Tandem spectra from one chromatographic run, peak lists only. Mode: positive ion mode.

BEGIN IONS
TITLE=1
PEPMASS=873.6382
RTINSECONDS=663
216.096 78
226.952 215
334.271 81
430.924 83
438.503 477
439.511 233
441.299 839
442.299 303
455.312 999
456.318 282
457.282 90
458.319 80
601.430 119
871.569 82
END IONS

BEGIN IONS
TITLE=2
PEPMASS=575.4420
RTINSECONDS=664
173.112 103
243.941 95
291.190 148
319.213 132
357.160 95
378.239 92
407.189 95
419.242 108
438.177 87
447.243 88
542.324 93
561.446 110
565.471 98
573.416 999
END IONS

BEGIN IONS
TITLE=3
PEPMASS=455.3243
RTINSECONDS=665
202.116 337
269.883 384
296.199 384
299.089 351
356.987 410
371.164 576
386.204 344
407.327 430
414.264 569
417.212 668
452.287 344
453.241 602
453.354 999
453.775 503
END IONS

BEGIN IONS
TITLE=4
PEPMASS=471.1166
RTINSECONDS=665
116.054 276
132.992 303
172.117 717
200.944 255
217.188 260
268.972 266
288.037 260
290.825 292
432.382 314
435.294 276
468.318 308
469.323 999
469.354 601
469.398 340
END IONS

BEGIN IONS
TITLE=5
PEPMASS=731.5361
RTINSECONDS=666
226.957 203
246.140 146
248.147 999
263.173 146
435.211 150
436.217 175
449.170 175
453.227 238
494.574 137
531.360 199
532.362 140
727.457 259
728.456 164
729.462 153
END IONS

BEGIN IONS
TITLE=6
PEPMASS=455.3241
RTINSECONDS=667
138.031 546
145.079 569
164.130 581
232.121 534
254.279 511
372.176 650
413.251 999
414.966 522
437.446 534
440.351 534
444.238 581
453.216 616
453.294 592
453.782 581
END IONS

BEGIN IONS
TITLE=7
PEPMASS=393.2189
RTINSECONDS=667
103.034 431
121.031 431
149.026 539
171.148 362
174.120 392
211.991 362
226.936 490
227.177 411
325.137 411
327.142 421
371.658 460
391.196 999
391.235 715
391.262 382
END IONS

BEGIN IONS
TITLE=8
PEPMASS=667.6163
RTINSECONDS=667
192.114 234
217.195 164
226.947 187
258.210 225
279.130 144
280.137 170
286.236 450
311.297 166
470.373 999
471.369 272
501.323 149
664.434 202
665.434 268
665.453 244
END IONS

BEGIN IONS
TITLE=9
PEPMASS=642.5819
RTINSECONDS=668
195.139 96
217.197 103
235.130 301
235.207 129
263.160 999
281.247 120
282.254 122
319.228 158
320.235 95
321.241 142
601.505 148
639.419 201
640.427 178
640.530 101
END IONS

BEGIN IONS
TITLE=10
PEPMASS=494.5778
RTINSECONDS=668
158.963 261
219.135 304
226.953 538
242.283 320
270.322 178
301.185 148
362.919 215
430.427 159
437.510 148
455.315 999
456.320 377
457.344 213
491.431 245
492.542 253
END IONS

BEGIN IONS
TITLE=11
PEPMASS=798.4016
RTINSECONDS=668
150.124 122
173.082 137
430.898 112
483.214 120
510.213 164
541.217 367
542.227 326
555.232 146
556.247 999
557.242 286
657.291 187
658.308 112
659.327 129
795.528 142
END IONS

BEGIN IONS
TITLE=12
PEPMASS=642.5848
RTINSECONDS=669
217.197 103
222.155 124
235.130 252
263.161 999
281.249 230
292.235 118
297.241 126
319.225 137
321.240 175
577.533 107
601.509 95
639.409 237
640.435 228
640.939 111
END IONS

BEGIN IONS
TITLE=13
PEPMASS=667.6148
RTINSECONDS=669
151.073 217
158.962 230
252.124 224
279.140 262
286.242 488
303.263 243
311.289 372
338.220 280
470.369 999
471.377 633
541.349 227
542.337 243
665.442 425
665.512 255
END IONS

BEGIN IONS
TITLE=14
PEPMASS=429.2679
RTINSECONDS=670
158.964 275
226.953 999
227.965 114
278.109 114
362.926 127
368.241 177
383.210 132
386.193 116
426.280 139
426.381 116
426.874 116
427.247 451
427.292 290
429.262 358
END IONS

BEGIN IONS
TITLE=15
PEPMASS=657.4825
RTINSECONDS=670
204.084 85
234.130 67
244.119 65
261.142 218
262.138 94
290.159 118
307.186 215
349.197 76
383.217 231
402.259 141
429.257 999
430.259 300
431.266 151
657.476 70
END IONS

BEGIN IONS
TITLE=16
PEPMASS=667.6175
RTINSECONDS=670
226.953 200
235.199 150
279.138 168
283.263 272
286.238 460
313.306 206
371.245 144
415.193 176
460.305 166
470.378 999
471.384 212
664.446 170
665.396 152
665.463 194
END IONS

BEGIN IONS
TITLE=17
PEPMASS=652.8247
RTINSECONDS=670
235.133 164
239.131 184
244.117 140
261.144 242
263.160 347
264.164 187
265.163 225
383.215 240
402.273 170
429.260 999
430.264 183
649.444 292
649.527 153
650.463 167
END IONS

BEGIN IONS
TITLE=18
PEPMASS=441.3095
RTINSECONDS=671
262.106 55
283.171 55
302.143 55
315.168 55
322.725 67
371.169 87
403.300 145
422.418 63
430.267 56
438.242 74
438.501 999
439.144 65
439.227 52
439.505 716
END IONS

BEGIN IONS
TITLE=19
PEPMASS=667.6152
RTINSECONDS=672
158.968 250
192.114 245
217.195 202
258.209 406
283.263 331
286.242 302
287.241 250
470.371 999
471.376 339
623.443 215
664.427 234
664.495 288
665.418 401
665.469 291
END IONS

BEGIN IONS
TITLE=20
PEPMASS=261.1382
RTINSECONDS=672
116.055 464
123.118 714
137.110 500
160.126 618
174.111 476
214.173 678
219.272 571
221.979 595
229.788 464
248.148 452
259.079 797
259.113 999
259.218 714
259.267 500
END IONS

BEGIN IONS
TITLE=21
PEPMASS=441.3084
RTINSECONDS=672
185.059 63
207.180 63
214.253 69
242.285 73
303.150 124
311.282 84
315.158 79
371.160 161
371.282 66
375.150 72
398.360 75
438.238 200
438.505 947
439.510 999
END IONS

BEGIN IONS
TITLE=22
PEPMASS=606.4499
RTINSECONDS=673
173.082 298
181.107 248
282.312 332
336.941 260
360.284 999
361.295 462
477.230 403
482.339 264
565.269 311
578.293 680
603.446 256
603.484 386
604.443 458
604.609 307
END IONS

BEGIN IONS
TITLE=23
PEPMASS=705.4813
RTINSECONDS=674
226.951 36
261.142 56
290.156 28
377.206 26
383.215 41
430.918 73
451.240 999
452.243 431
453.242 99
498.898 32
669.968 34
702.470 30
702.511 33
703.508 52
END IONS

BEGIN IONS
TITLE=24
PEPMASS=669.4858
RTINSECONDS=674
198.048 164
281.256 166
297.246 163
357.205 182
470.374 559
472.371 144
501.348 200
541.390 395
542.398 205
543.380 147
623.427 640
651.451 146
667.396 261
667.599 999
END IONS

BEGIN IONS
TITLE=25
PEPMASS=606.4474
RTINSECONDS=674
71.914 306
124.122 318
179.108 412
200.945 387
226.948 318
282.275 312
360.286 999
469.935 312
539.336 350
578.291 649
603.449 474
603.510 393
604.407 424
604.460 399
END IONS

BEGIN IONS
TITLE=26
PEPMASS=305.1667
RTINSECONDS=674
106.096 363
139.116 514
167.034 444
168.087 454
258.796 514
285.150 494
303.116 676
303.149 999
303.185 373
303.230 383
END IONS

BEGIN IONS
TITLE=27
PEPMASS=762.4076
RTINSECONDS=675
108.084 202
248.146 359
249.155 156
278.104 156
433.193 217
549.276 221
559.274 999
560.275 184
587.264 252
619.291 712
620.288 440
630.337 250
703.381 226
759.491 252
END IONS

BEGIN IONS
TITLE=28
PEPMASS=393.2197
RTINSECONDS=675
123.076 860
134.099 645
155.086 845
158.972 983
185.119 584
250.161 615
251.166 999
256.972 553
322.253 599
325.139 615
349.331 599
376.226 845
379.312 615
390.317 599
END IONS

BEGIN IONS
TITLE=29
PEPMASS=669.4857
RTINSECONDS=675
227.003 244
258.268 281
342.383 212
470.483 449
501.476 181
542.521 181
583.533 207
623.579 250
651.613 149
653.597 187
654.601 194
666.602 156
667.561 304
667.762 999
END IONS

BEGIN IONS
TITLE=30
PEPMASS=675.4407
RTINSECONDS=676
107.117 471
140.083 521
148.165 405
239.188 405
266.024 558
349.321 999
363.008 492
461.364 420
603.483 717
607.427 442
671.664 550
672.768 492
673.597 471
673.652 507
END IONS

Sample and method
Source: Cyanobacteria
Mass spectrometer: maXis
Preparation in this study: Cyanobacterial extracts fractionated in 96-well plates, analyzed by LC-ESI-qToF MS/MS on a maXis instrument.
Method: LC-ESI-qToF MS/MS, maXis
Project: Cyanobacteria
